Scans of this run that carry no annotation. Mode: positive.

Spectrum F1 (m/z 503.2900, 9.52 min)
m/z;RA %
107.964;4
109.097;4
110.102;5
115.073;5
168.072;5
235.167;4
264.272;5
275.094;4
281.225;5
399.232;7
457.277;5
459.356;3
488.499;6
496.358;4
500.347;3
501.327;9
501.380;5
503.284;100

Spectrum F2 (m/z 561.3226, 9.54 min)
m/z;RA %
123.089;4
124.085;64
126.094;4
126.136;3
135.116;5
173.116;9
193.073;7
197.118;6
279.233;4
281.296;9
282.274;15
285.301;8
294.282;4
299.309;6
309.332;3
310.311;21
327.331;8
361.356;5
411.194;5
420.356;4
428.254;4
435.369;3
480.547;3
513.341;7
515.295;5
518.910;4
538.229;5
538.866;3
544.484;4
544.959;4
558.464;4
559.102;4
559.377;80
559.509;12
559.598;4
561.323;100

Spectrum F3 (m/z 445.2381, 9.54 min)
m/z;RA %
133.071;8
146.172;5
215.185;7
249.185;5
341.128;13
347.329;5
397.291;8
399.228;5
428.351;6
443.304;32
443.329;46
445.241;100

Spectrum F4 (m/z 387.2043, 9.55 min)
m/z;RA %
133.085;6
170.020;5
220.161;6
283.151;8
301.826;3
339.300;4
339.345;7
340.360;5
341.201;9
371.226;4
385.254;31
387.199;100

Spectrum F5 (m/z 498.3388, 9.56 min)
m/z;RA %
80.973;4
87.043;18
98.984;100
100.900;5
116.990;5
117.094;10
155.010;5
161.086;5
171.007;6
175.151;7
191.104;5
198.123;4
205.103;7
221.120;4
249.071;7
267.172;15
268.180;14
285.178;6
303.266;4
377.203;6
435.353;16
457.281;4
457.344;41
458.347;19
461.110;4
484.707;6
487.332;4
490.829;4
495.461;8
495.554;7
495.582;8
496.292;9
496.424;5
496.494;4
496.752;10
498.332;11

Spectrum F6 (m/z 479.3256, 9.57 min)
m/z;RA %
98.984;100
116.990;3
133.086;3
135.007;2
144.142;2
157.128;2
173.200;2
200.198;2
228.232;12
229.236;7
256.260;14
260.779;3
267.175;7
268.170;6
270.313;2
284.294;3
311.134;6
312.129;2
399.173;2
435.354;13
436.360;12
437.377;2
440.360;3
476.425;2
477.284;3
477.418;2
479.325;60

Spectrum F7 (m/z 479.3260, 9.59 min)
m/z;RA %
80.972;4
87.041;3
89.055;6
98.982;88
116.108;6
116.995;7
124.940;3
165.911;3
171.011;3
187.130;3
196.090;4
228.230;17
229.233;3
243.241;3
250.132;4
256.265;11
257.266;7
267.172;32
268.171;4
284.268;3
285.293;4
307.121;4
311.136;8
326.349;5
331.005;5
337.095;3
350.196;3
354.378;3
365.176;3
370.332;3
418.179;3
428.833;3
435.357;22
436.362;7
437.363;7
479.325;100

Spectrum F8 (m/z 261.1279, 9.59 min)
m/z;RA %
115.095;6
115.970;11
230.864;9
231.028;7
238.081;5
244.172;6
245.098;5
261.129;100

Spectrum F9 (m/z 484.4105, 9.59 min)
m/z;RA %
87.042;7
89.054;4
113.133;4
123.115;3
133.088;9
135.115;5
199.149;5
204.102;3
212.235;2
215.164;3
229.240;4
236.133;3
244.136;3
256.251;3
258.238;4
300.063;5
313.264;3
347.124;4
358.264;4
396.025;3
418.232;3
435.973;2
450.407;3
455.353;2
466.382;2
478.300;3
480.112;2
480.505;3
481.460;7
481.514;100
481.580;3
481.849;3
482.443;3
482.520;30
484.404;14

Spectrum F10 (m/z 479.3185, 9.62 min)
m/z;RA %
80.971;3
87.039;3
90.017;3
98.983;83
101.072;5
116.991;3
123.120;3
177.127;2
183.172;3
192.130;2
220.215;2
228.231;4
229.236;3
256.254;4
256.294;4
267.175;11
268.179;3
269.216;2
275.166;2
282.276;4
284.291;2
311.133;5
311.158;3
350.786;3
365.179;3
387.047;4
435.320;2
435.375;14
436.369;10
437.355;2
439.219;2
441.264;3
465.379;5
476.301;2
476.436;2
479.322;100

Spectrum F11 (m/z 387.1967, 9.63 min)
m/z;RA %
112.120;8
177.119;6
205.198;5
265.012;6
341.196;16
342.785;4
372.250;7
385.259;20
385.303;7
387.199;100

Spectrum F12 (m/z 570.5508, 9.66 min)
m/z;RA %
84.089;29
87.040;18
126.124;26
133.977;25
135.117;16
221.151;33
227.197;17
240.263;27
254.286;20
266.288;16
267.278;21
268.263;33
279.838;16
280.259;17
282.115;17
282.208;18
282.280;23
283.291;16
284.295;27
298.305;38
299.319;22
302.305;19
308.297;20
322.061;16
507.331;16
513.374;18
516.508;16
527.377;16
534.522;34
535.528;34
550.004;18
552.530;100
553.414;31
553.537;40
567.574;20
568.373;41

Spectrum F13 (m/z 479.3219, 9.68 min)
m/z;RA %
98.983;57
124.934;3
143.175;2
219.134;5
242.289;4
257.270;3
267.173;13
269.184;3
283.168;2
306.271;3
311.129;8
312.135;4
313.099;3
318.841;4
370.439;5
405.173;3
435.355;10
436.347;7
461.343;4
477.294;2
477.393;5
477.460;2
479.326;100

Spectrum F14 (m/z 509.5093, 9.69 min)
m/z;RA %
94.067;13
99.078;16
127.151;14
157.124;16
177.116;15
253.205;13
253.258;42
254.248;88
256.267;17
257.261;16
271.274;51
272.222;17
281.296;32
282.250;18
282.278;100
283.167;13
283.285;48
284.277;12
291.208;15
299.301;12
307.261;11
310.309;13
340.985;18
343.870;19
383.270;11
387.249;17
457.344;14
461.182;13
465.380;11
471.384;16
491.519;15
493.400;12
504.010;12
506.306;16
506.534;62
507.328;29

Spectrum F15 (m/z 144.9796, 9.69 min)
m/z;RA %
102.055;5
121.965;100
131.961;25
144.981;16

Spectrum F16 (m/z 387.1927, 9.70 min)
m/z;RA %
89.059;6
95.083;7
134.846;9
269.172;6
281.139;5
295.125;5
308.095;6
325.952;7
341.194;14
342.198;5
368.386;4
384.277;6
385.250;33
387.197;100

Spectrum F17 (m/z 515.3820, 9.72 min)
m/z;RA %
107.070;70
157.122;42
171.139;40
244.166;63
270.279;42
290.831;80
327.205;53
355.223;50
357.161;45
377.227;80
409.776;60
452.338;50
457.342;93
479.313;60
512.411;48
512.499;100
513.362;48
513.399;50

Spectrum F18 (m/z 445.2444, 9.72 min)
m/z;RA %
171.079;5
228.857;4
319.248;4
399.232;8
402.727;4
427.285;3
443.240;4
443.296;20
443.333;28
445.239;100

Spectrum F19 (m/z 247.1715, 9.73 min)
m/z;RA %
107.057;6
117.960;7
124.087;100
148.082;12
189.110;4
206.145;4

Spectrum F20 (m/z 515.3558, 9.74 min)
m/z;RA %
84.041;5
150.013;6
267.141;6
283.172;5
284.245;7
299.023;7
306.323;6
310.078;6
340.299;6
408.788;6
467.362;6
479.307;4
494.969;7
509.372;6
512.392;8
513.347;5
515.354;100

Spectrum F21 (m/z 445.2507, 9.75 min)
m/z;RA %
169.198;25
180.143;21
300.153;17
399.236;51
402.904;15
443.293;100
443.337;85

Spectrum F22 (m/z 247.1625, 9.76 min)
m/z;RA %
124.087;100
125.086;6
126.081;4
148.086;4
190.114;13
206.140;5
245.154;3

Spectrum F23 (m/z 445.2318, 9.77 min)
m/z;RA %
117.090;19
177.101;21
205.188;16
216.127;21
218.037;21
321.068;18
397.296;16
399.238;27
443.335;100

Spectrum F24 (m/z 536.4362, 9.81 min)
m/z;RA %
101.075;14
130.080;17
133.098;10
145.089;10
177.107;10
183.110;10
190.173;11
195.115;10
196.132;10
221.138;12
253.810;17
254.203;12
254.290;11
267.214;14
277.888;11
281.299;15
282.278;34
299.302;23
305.226;13
357.060;10
388.306;18
400.320;13
444.377;50
445.380;43
446.400;11
459.380;10
479.320;13
480.380;10
489.800;26
520.518;23
521.360;12
521.507;10
534.305;10
534.551;13
534.583;11
536.439;100

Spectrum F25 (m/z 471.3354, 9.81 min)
m/z;RA %
89.057;11
98.980;11
124.999;5
171.122;5
206.197;4
226.258;5
227.203;4
237.147;6
349.172;4
422.232;6
446.980;5
466.882;5
468.544;4
469.200;6
469.236;5
471.331;100

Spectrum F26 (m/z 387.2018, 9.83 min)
m/z;RA %
148.009;4
325.158;7
340.341;4
341.196;5
342.188;3
350.933;7
385.172;4
385.252;15
385.298;10
387.199;100

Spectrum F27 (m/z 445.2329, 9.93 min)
m/z;RA %
122.089;17
286.215;24
293.164;19
311.162;37
362.996;20
399.225;26
400.228;32
442.306;19
443.273;49
443.336;100

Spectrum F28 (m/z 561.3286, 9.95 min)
m/z;RA %
124.086;4
141.125;5
144.077;4
165.090;4
168.071;3
180.112;4
184.078;5
189.039;4
197.112;4
264.274;4
280.214;3
310.309;6
313.726;5
330.840;5
399.229;3
459.196;3
479.348;2
502.537;3
513.352;4
515.309;3
515.340;5
516.334;3
534.291;4
546.534;4
558.412;2
558.561;5
559.282;4
559.323;5
559.383;87
559.516;24
559.771;4
561.325;100

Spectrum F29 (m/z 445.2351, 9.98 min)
m/z;RA %
115.959;5
258.312;7
399.230;17
400.227;4
403.243;4
442.085;3
442.986;4
443.294;24
443.345;17
445.239;100

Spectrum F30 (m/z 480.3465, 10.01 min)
m/z;RA %
124.937;32
165.163;36
209.018;29
227.196;35
240.118;32
255.226;32
283.260;24
311.135;100
425.733;42
433.840;35
438.366;24
478.518;50
478.559;26

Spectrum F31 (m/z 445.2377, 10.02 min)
m/z;RA %
122.974;4
309.029;4
339.275;4
341.205;5
387.127;3
397.256;4
399.238;9
400.265;5
427.301;4
442.403;3
443.296;8
443.337;30
445.240;100

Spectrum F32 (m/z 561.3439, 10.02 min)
m/z;RA %
160.114;10
183.062;8
209.084;7
282.284;14
283.252;7
310.313;9
330.825;5
394.979;8
399.217;5
423.089;5
427.259;5
441.149;7
469.318;6
477.670;13
479.318;6
493.294;7
493.342;8
515.315;26
515.493;5
516.324;9
520.279;6
521.019;6
546.506;7
553.184;7
558.366;6
558.503;6
559.322;6
559.382;100
559.464;7
559.523;36
559.731;7

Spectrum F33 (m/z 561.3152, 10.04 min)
m/z;RA %
107.962;7
124.087;22
125.089;5
142.085;7
185.132;6
226.122;8
233.098;8
264.110;8
264.263;6
310.265;7
310.308;9
312.293;6
324.970;8
327.341;16
343.176;7
374.982;6
385.203;7
417.030;5
429.283;8
460.241;12
469.314;8
473.273;5
515.323;15
516.313;6
530.045;7
546.521;5
547.643;7
554.427;6
558.379;5
558.400;8
558.527;7
558.571;6
559.298;11
559.380;100
559.510;32

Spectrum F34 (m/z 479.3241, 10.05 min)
m/z;RA %
98.983;20
124.934;5
184.113;7
231.073;4
268.185;4
269.189;7
311.135;5
362.982;5
409.022;6
409.278;3
420.884;8
435.350;3
437.024;3
454.995;4
476.297;7
477.285;4
479.325;100

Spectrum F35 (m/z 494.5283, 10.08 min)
m/z;RA %
87.044;25
98.982;27
202.113;8
210.961;9
242.278;12
267.165;14
270.283;20
270.307;17
315.843;9
325.952;8
326.305;9
331.111;9
336.801;9
424.699;12
435.360;28
436.366;13
452.946;13
465.378;11
467.372;21
471.788;8
492.518;15
494.534;100

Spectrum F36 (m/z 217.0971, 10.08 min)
m/z;RA %
133.928;100
172.062;71
178.100;64

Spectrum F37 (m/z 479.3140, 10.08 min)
m/z;RA %
82.940;25
98.985;100
116.992;17
119.082;18
142.945;21
158.979;17
203.041;18
203.126;21
267.152;16
267.173;23
314.147;22
338.223;21
365.715;23
367.128;22
419.246;20
435.360;21
477.802;15

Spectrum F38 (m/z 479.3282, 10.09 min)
m/z;RA %
84.087;7
98.982;16
115.964;4
133.087;7
175.034;6
190.984;6
213.146;4
243.237;4
256.302;3
282.276;4
299.070;3
373.203;4
419.242;3
435.356;11
459.281;7
460.285;3
476.448;5
479.323;100

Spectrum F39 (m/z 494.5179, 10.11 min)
m/z;RA %
98.982;38
113.130;48
187.034;46
237.138;48
242.255;41
244.197;38
257.207;41
267.168;100
286.992;57
291.792;34
310.877;50
313.811;34
316.843;45
318.785;36
399.141;41
415.230;38
419.204;43
421.827;38
457.359;82
467.166;29
474.494;43
489.151;36
489.825;38
490.812;57
491.326;46
492.507;30
492.548;39

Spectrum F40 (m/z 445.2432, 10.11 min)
m/z;RA %
117.091;7
123.047;7
140.042;4
287.054;4
341.189;4
361.261;3
365.302;5
371.169;6
399.221;5
443.208;8
443.291;33
443.333;19
445.240;100

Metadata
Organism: Homo sapiens
Instrument: maXis impact HD
Sample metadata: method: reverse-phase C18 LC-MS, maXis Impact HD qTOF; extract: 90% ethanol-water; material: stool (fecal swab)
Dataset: American Gut Phase 1 - Metabolomics
